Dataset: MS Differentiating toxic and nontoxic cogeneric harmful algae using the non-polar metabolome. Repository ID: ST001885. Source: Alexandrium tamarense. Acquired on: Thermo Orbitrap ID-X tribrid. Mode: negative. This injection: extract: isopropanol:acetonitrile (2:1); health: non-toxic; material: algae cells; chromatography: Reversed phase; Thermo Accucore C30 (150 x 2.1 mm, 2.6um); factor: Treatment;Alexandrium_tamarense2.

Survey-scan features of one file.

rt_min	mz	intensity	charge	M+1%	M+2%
2.32	882.539	1.7e5	-	-	-
2.32	502.376	1.7e5	-	-	-
2.32	428.159	1.6e5	-	-	-
2.32	439.284	1.4e5	-	-	-
2.32	692.414	1.4e5	-	-	-
2.32	844.432	1.1e5	-	-	-
2.32	781.454	1.1e5	-	-	-
2.32	399.009	1.0e5	-	-	-
2.33	887.483	2.6e5	-	-	-
2.33	619.361	2.4e5	1	36	-
2.33	446.132	2.2e5	-	-	-
2.33	847.486	2.0e5	1	65	-
2.33	895.554	1.7e5	-	-	-
2.33	1026.492	1.6e5	-	-	-
2.33	423.007	1.3e5	-	-	-
2.33	714.462	1.0e5	-	-	-
2.33	795.457	1.0e5	-	-	-
2.34	381.337	4.0e5	1	40	-
2.34	231.932	4.0e5	-	-	-
2.34	931.471	3.6e5	1	52	-
2.34	890.564	3.6e5	1	63	-
2.34	174.829	2.6e5	-	-	-
2.34	411.359	2.1e5	-	-	-
2.34	793.412	2.1e5	-	-	-
2.34	733.392	2.0e5	-	-	-
2.34	718.475	1.3e5	-	-	-
2.34	200.859	1.3e5	-	-	-
2.35	172.830	6.1e5	-	-	-
2.35	172.832	3.5e5	-	-	-
2.35	667.421	2.0e5	-	-	-
2.35	1365.976	1.9e5	-	-	-
2.35	174.827	1.7e5	-	-	-
2.35	780.418	1.6e5	-	-	-
2.35	195.811	1.5e5	-	-	-
2.35	465.283	1.5e5	-	-	-
2.35	867.485	1.4e5	-	-	-
2.35	176.826	1.3e5	-	-	-
2.35	961.532	1.2e5	-	-	-
2.35	1265.983	1.1e5	-	-	-
2.35	794.445	2.0e5	-	-	-
2.35	1002.617	1.5e5	-	-	-
2.35	902.444	1.2e5	-	-	-
2.35	373.194	1.1e5	-	-	-
2.35	948.584	1.1e5	-	-	-
2.35	156.066	1.1e5	-	-	-
2.36	1037.564	4.2e5	1	91	-
2.36	940.580	1.9e5	1	79	-
2.36	926.598	1.9e5	-	-	-
2.36	353.142	1.6e5	-	-	-
2.36	862.423	1.1e5	-	-	-
2.37	439.380	6.3e5	1	34	-
2.37	837.548	4.0e5	1	51	-
2.37	403.267	3.4e5	-	-	-
2.37	779.415	2.4e5	-	-	-
2.37	691.409	1.5e5	-	-	-
2.37	894.595	1.4e5	-	-	-
2.37	712.464	1.1e5	-	-	-
2.38	349.241	6.3e5	-	-	-
2.38	421.275	5.9e5	1	32	-
2.38	497.349	5.4e5	1	32	-
2.38	793.442	4.9e5	-	-	-
2.38	429.267	4.5e5	-	-	-
2.38	669.377	3.3e5	-	-	-
2.38	757.435	2.9e5	-	-	-
2.38	607.385	2.7e5	-	-	-
2.38	882.513	1.7e5	-	-	-
2.39	469.390	6.2e5	-	-	-
2.39	759.451	5.7e5	1	54	-
2.39	927.493	5.5e5	1	53	-
2.39	826.446	5.0e5	-	-	-
2.39	687.394	4.9e5	1	49	-
2.39	553.389	4.6e5	-	-	-
2.39	905.494	4.4e5	1	47	-
2.39	899.549	4.0e5	1	66	-
2.39	443.302	3.3e5	-	-	-
2.39	908.513	3.3e5	-	-	-
2.39	989.512	3.1e5	-	-	-
2.39	669.437	3.1e5	-	-	-
2.39	465.336	3.0e5	-	-	-
2.39	895.509	2.8e5	-	-	-
2.39	156.981	2.7e5	-	-	-
2.39	700.446	2.7e5	-	-	-
2.39	714.444	2.4e5	-	-	-
2.39	551.433	2.3e5	-	-	-
2.39	539.433	2.3e5	-	-	-
2.39	413.247	2.2e5	-	-	-
2.39	881.538	2.2e5	-	-	-
2.39	719.395	2.2e5	-	-	-
2.39	892.580	2.1e5	-	-	-
2.39	849.501	2.1e5	1	68	-
2.39	851.462	2.0e5	-	-	-
2.39	933.482	1.8e5	-	-	-
2.39	947.525	1.6e5	-	-	-
2.39	507.406	1.6e5	-	-	-
2.39	791.472	1.5e5	-	-	-
2.39	567.426	1.5e5	-	-	-
2.39	745.393	1.5e5	-	-	-
2.39	525.345	1.4e5	-	-	-
2.39	493.391	1.4e5	-	-	-
2.39	881.509	1.3e5	-	-	-
2.39	523.401	1.3e5	-	-	-
2.39	583.457	1.3e5	-	-	-
2.39	567.390	1.0e5	-	-	-
2.40	843.428	5.9e5	1	57	30
2.40	509.362	5.6e5	-	-	-
2.40	411.348	5.5e5	-	-	-
2.40	853.543	5.4e5	1	51	-
2.40	775.477	5.1e5	1	46	-
2.40	757.420	5.0e5	1	53	-
2.40	430.195	4.9e5	1	41	-
2.40	787.427	4.7e5	1	55	-
2.40	369.301	4.4e5	-	-	-
2.40	409.332	4.3e5	-	-	-
2.40	481.300	4.2e5	-	-	-
2.40	487.299	4.1e5	-	-	-
2.40	826.533	4.0e5	-	-	-
2.40	885.570	4.0e5	1	52	-
2.40	951.494	3.8e5	-	-	-
2.40	779.462	3.8e5	1	53	-
2.40	641.440	3.6e5	-	-	-
2.40	786.428	3.5e5	-	-	-
2.40	784.427	3.3e5	-	-	-
2.40	598.328	3.3e5	-	-	-
2.40	398.328	3.1e5	-	-	-
2.40	524.360	2.9e5	-	-	-
2.40	645.377	2.8e5	-	-	-
2.40	781.428	2.6e5	-	-	-
2.40	1053.521	2.6e5	1	51	-
2.40	911.549	2.5e5	-	-	-
2.40	525.417	2.3e5	-	-	-
2.40	702.462	2.3e5	-	-	-
2.40	861.420	2.0e5	-	-	-
2.40	449.328	1.9e5	-	-	-
2.40	355.285	1.9e5	-	-	-
2.40	901.511	1.7e5	-	-	-
2.40	455.192	1.6e5	-	-	-
2.40	894.513	1.6e5	-	-	-
2.40	255.233	1.5e5	-	-	-
2.40	788.472	1.5e5	-	-	-
2.40	609.473	1.4e5	-	-	-
2.40	821.484	1.3e5	-	-	-
2.40	1005.481	1.3e5	-	-	-
2.40	467.411	1.2e5	-	-	-
2.40	385.296	1.1e5	-	-	-
2.41	669.354	6.7e5	-	-	-
2.41	675.425	6.6e5	2	67	-
2.41	893.538	6.5e5	-	-	-
2.41	367.243	6.4e5	-	-	-
2.41	297.244	6.0e5	-	-	-
2.41	173.436	5.1e5	-	-	-
2.41	483.406	5.0e5	1	31	-
2.41	481.391	4.7e5	-	-	-
2.41	777.446	4.5e5	1	48	-
2.41	597.413	4.3e5	-	-	-
2.41	929.559	4.2e5	1	49	-
2.41	457.333	4.0e5	-	-	-
2.41	383.317	3.9e5	1	35	-
2.41	567.462	3.8e5	-	-	-
2.41	742.430	3.8e5	-	-	-
2.41	743.397	3.8e5	-	-	-
2.41	761.461	3.7e5	1	48	-
2.41	395.353	3.6e5	-	-	-
2.41	876.585	3.6e5	1	45	-
2.41	495.406	3.5e5	1	40	-
2.41	743.438	3.5e5	-	-	-
2.41	423.348	3.5e5	-	-	-
2.41	380.280	3.4e5	-	-	-
2.41	553.449	3.3e5	-	-	-
2.41	531.356	3.2e5	-	-	-
2.41	427.201	3.1e5	-	-	-
2.41	325.184	3.1e5	-	-	-
2.41	768.445	3.1e5	-	-	-
2.41	399.312	3.0e5	-	-	-
2.41	455.411	2.9e5	-	-	-
2.41	523.438	2.8e5	-	-	-
2.41	465.396	2.7e5	-	-	-
2.41	781.478	2.7e5	-	-	-
2.41	671.351	2.6e5	-	-	-
2.41	714.462	2.4e5	-	-	-
2.41	749.461	2.4e5	-	-	-
2.41	535.438	2.3e5	-	-	-
2.41	808.522	2.3e5	-	-	-
2.41	753.459	2.3e5	1	68	-
2.41	496.365	2.2e5	-	-	-
2.41	701.429	2.2e5	-	-	-
2.41	441.359	2.2e5	-	-	-
2.41	708.446	2.1e5	-	-	-
2.41	856.579	2.0e5	-	-	-
2.41	721.412	2.0e5	-	-	-
2.41	706.430	2.0e5	-	-	-
2.41	581.442	2.0e5	-	-	-
2.41	905.531	1.9e5	-	-	-
2.41	437.364	1.9e5	-	-	-
2.41	439.343	1.8e5	-	-	-
2.41	897.504	1.7e5	-	-	-
2.41	721.453	1.6e5	-	-	-
2.41	700.419	1.6e5	-	-	-
2.41	851.563	1.5e5	-	-	-
2.41	539.360	1.5e5	-	-	-
2.41	497.386	1.5e5	-	-	-
2.41	704.414	1.5e5	-	-	-
2.41	593.478	1.4e5	-	-	-
2.41	623.489	1.3e5	-	-	-
2.41	357.301	1.2e5	-	-	-
2.41	965.553	1.2e5	-	-	-
2.41	856.563	1.2e5	-	-	-
2.42	812.517	6.5e5	1	42	-
2.42	883.590	6.1e5	1	64	-
2.42	425.364	5.8e5	-	-	-
2.42	530.353	5.2e5	-	-	-
2.42	709.435	4.6e5	1	38	-
2.42	609.400	4.2e5	-	-	-
2.42	801.493	3.8e5	1	31	-
2.42	607.361	3.7e5	-	-	-
2.42	785.426	3.7e5	-	-	-
2.42	949.557	2.8e5	1	92	-
2.42	397.296	2.8e5	-	-	-
2.42	453.359	2.2e5	-	-	-
2.42	561.319	2.1e5	-	-	-
2.42	730.466	2.0e5	-	-	-
2.42	908.575	1.8e5	1	84	-
2.42	565.447	1.8e5	-	-	-
2.42	1005.543	1.4e5	-	-	-
2.43	681.401	5.3e5	1	37	-
2.43	391.262	5.1e5	-	-	-
2.43	1012.929	4.9e5	1	38	-
2.43	645.437	4.6e5	-	-	-
2.43	883.554	4.0e5	-	-	-
2.43	903.551	3.1e5	-	-	-
2.43	728.450	3.1e5	-	-	-
2.43	863.436	3.0e5	1	50	-
2.43	834.513	2.8e5	-	-	-
2.43	635.506	2.5e5	-	-	-
2.43	827.564	2.1e5	-	-	-
2.43	401.291	2.1e5	-	-	-
2.43	954.555	2.1e5	-	-	-
2.43	711.450	2.0e5	-	-	-
2.43	793.457	1.6e5	-	-	-
2.43	874.518	1.4e5	-	-	-
2.44	509.422	6.1e5	1	38	-
2.44	455.211	2.9e5	-	-	-
2.44	380.158	2.3e5	-	-	-
2.44	665.355	2.3e5	-	-	-
2.44	458.305	2.1e5	-	-	-
2.44	471.333	1.9e5	-	-	-
2.44	842.564	1.8e5	-	-	-
2.44	393.259	1.7e5	-	-	-
2.44	771.469	1.2e5	-	-	-
2.44	625.395	1.2e5	-	-	-
2.44	579.463	1.0e5	-	-	-
2.45	925.476	3.5e5	1	50	-
2.45	438.267	3.1e5	-	-	-
2.45	835.533	2.9e5	1	66	-
2.45	665.406	2.8e5	1	53	-
2.45	663.538	2.4e5	-	-	-
2.45	536.360	2.4e5	-	-	-
2.45	461.324	2.2e5	-	-	-
2.45	803.474	2.1e5	1	68	-
2.45	976.556	1.9e5	-	-	-
2.45	618.364	1.7e5	-	-	-
2.45	441.370	1.6e5	-	-	-
2.45	504.310	1.5e5	-	-	-
2.45	811.488	1.4e5	-	-	-
2.45	889.452	1.3e5	-	-	-
2.45	168.836	1.0e5	-	-	-
2.46	1073.544	5.5e5	1	59	23
2.46	621.377	4.7e5	-	-	-
2.46	962.932	4.6e5	1	25	-
2.46	591.365	2.9e5	-	-	-
2.46	1255.871	2.8e5	1	76	-
2.46	825.444	2.6e5	-	-	-
2.46	475.358	2.5e5	-	-	-
2.46	653.344	2.3e5	1	48	-
2.46	474.344	1.6e5	-	-	-
2.47	576.354	3.9e5	1	41	-
2.47	753.446	1.8e5	-	-	-
2.47	731.429	1.6e5	-	-	-
2.47	905.579	1.5e5	-	-	-
2.47	862.569	1.3e5	-	-	-
2.47	512.322	1.3e5	-	-	-
2.47	1059.758	1.2e5	-	-	-
2.47	728.459	1.2e5	-	-	-
2.47	671.453	1.1e5	-	-	-
2.47	878.502	1.0e5	-	-	-
2.47	299.259	6.5e5	1	21	-
2.47	842.527	3.5e5	1	49	-
2.47	703.443	2.4e5	1	59	-
2.47	825.548	2.3e5	1	63	-
2.47	1860.093	1.7e5	1	90	74
2.47	929.359	1.6e5	-	-	-
2.47	817.420	1.6e5	-	-	-
2.47	929.542	1.4e5	-	-	-
2.47	709.407	1.2e5	-	-	-
2.48	948.585	5.9e5	1	64	22
2.48	755.470	5.5e5	1	35	-
2.48	865.544	2.7e5	-	-	-
2.48	778.496	2.5e5	1	44	-
2.48	405.268	2.4e5	-	-	-
2.48	613.411	2.2e5	-	-	-
2.48	855.436	2.0e5	1	74	-
2.48	622.373	1.5e5	-	-	-
2.48	259.002	1.1e5	-	-	-
2.49	683.416	6.5e5	1	57	13
2.49	932.590	5.8e5	1	58	21
2.49	842.422	5.1e5	-	-	-
2.49	848.553	3.2e5	1	58	-
2.49	930.574	2.0e5	1	57	-
2.49	857.575	1.8e5	-	-	-
2.49	883.522	1.6e5	-	-	-
2.49	989.486	1.6e5	1	81	-
2.49	830.543	1.1e5	-	-	-
2.49	764.517	1.0e5	-	-	-
2.50	631.396	6.2e5	1	41	-
2.50	953.047	4.1e5	-	-	-
2.50	654.377	3.5e5	1	33	-
2.50	832.558	2.9e5	1	54	-
2.50	396.218	2.4e5	-	-	-
2.50	845.472	2.3e5	1	79	-
2.50	930.044	2.1e5	-	-	-
2.50	913.601	1.8e5	1	65	-
2.50	755.404	1.6e5	-	-	-
2.50	192.989	1.5e5	-	-	-
2.50	485.349	1.5e5	-	-	-
2.50	1265.983	1.3e5	-	-	-
2.50	355.019	1.2e5	-	-	-
2.50	679.441	1.1e5	-	-	-
2.50	727.443	1.1e5	-	-	-
2.50	437.023	1.0e5	-	-	-
2.51	897.570	6.6e5	1	62	-
2.51	744.454	5.9e5	1	44	-
2.51	742.444	3.9e5	1	47	-
2.51	667.422	3.2e5	1	44	-
2.51	1062.926	3.0e5	1	34	-
2.51	311.259	2.7e5	-	-	-
2.51	899.517	2.3e5	-	-	-
2.51	513.381	2.2e5	-	-	-
2.51	1003.688	1.4e5	-	-	-
2.51	391.001	1.2e5	-	-	-
2.51	735.363	1.2e5	-	-	-
2.51	524.278	1.2e5	-	-	-
2.51	405.017	1.1e5	-	-	-
2.52	527.339	5.1e5	1	32	-
2.52	789.493	5.0e5	1	48	-
2.52	657.354	4.6e5	1	37	40
2.52	827.459	3.8e5	-	-	-
2.52	299.099	2.9e5	-	-	-
2.52	962.637	2.7e5	1	55	-
2.52	772.477	2.2e5	1	55	-
2.52	431.338	2.1e5	-	-	-
2.52	749.485	1.9e5	-	-	-
2.52	520.323	1.9e5	-	-	-
2.52	831.527	1.9e5	1	58	-
2.52	345.104	1.8e5	-	-	-
2.52	482.349	1.8e5	-	-	-
2.52	472.321	1.8e5	-	-	-
2.52	581.478	1.4e5	-	-	-
2.52	881.636	1.4e5	1	65	-
2.52	995.192	1.3e5	-	-	-
2.52	1109.170	1.3e5	-	-	-
2.52	323.013	1.2e5	-	-	-
2.52	581.329	1.0e5	-	-	-
2.52	332.998	1.0e5	-	-	-
2.53	807.494	6.4e5	1	42	-
2.53	772.454	4.2e5	1	72	-
2.53	488.266	3.4e5	-	-	-
2.53	518.327	3.3e5	-	-	-
2.53	517.310	2.7e5	-	-	-
2.53	778.457	2.3e5	-	-	-
2.53	632.303	2.2e5	-	-	-
2.53	898.605	2.0e5	-	-	-
2.53	641.315	2.0e5	-	-	-
2.53	666.495	1.8e5	-	-	-
2.53	373.010	1.8e5	-	-	-
2.53	525.381	1.7e5	-	-	-
2.53	586.312	1.6e5	-	-	-
2.53	519.307	1.2e5	-	-	-
2.53	555.329	1.2e5	-	-	-
2.53	519.027	1.1e5	-	-	-
2.53	226.995	1.1e5	-	-	-
2.53	565.447	1.0e5	-	-	-
2.54	951.553	5.9e5	1	53	90
2.54	961.582	5.3e5	1	53	24
2.54	1029.569	4.5e5	1	55	23
2.54	772.501	3.9e5	1	50	-
2.54	1137.586	3.2e5	1	68	-
2.54	546.345	1.9e5	1	38	-
2.54	964.582	1.6e5	-	-	-
2.54	978.572	1.2e5	-	-	-
2.54	204.989	1.1e5	-	-	-
2.55	805.478	4.6e5	1	47	-
2.55	655.442	3.2e5	1	32	-
2.55	855.595	2.9e5	1	40	-
2.55	671.391	2.7e5	1	41	-
2.55	684.451	1.8e5	-	-	-
2.55	577.395	1.7e5	-	-	-
2.55	878.600	1.5e5	1	88	-
2.55	866.547	1.4e5	-	-	-
2.55	874.569	1.2e5	1	81	-
2.55	669.376	1.2e5	-	-	-
2.55	491.411	1.0e5	-	-	-
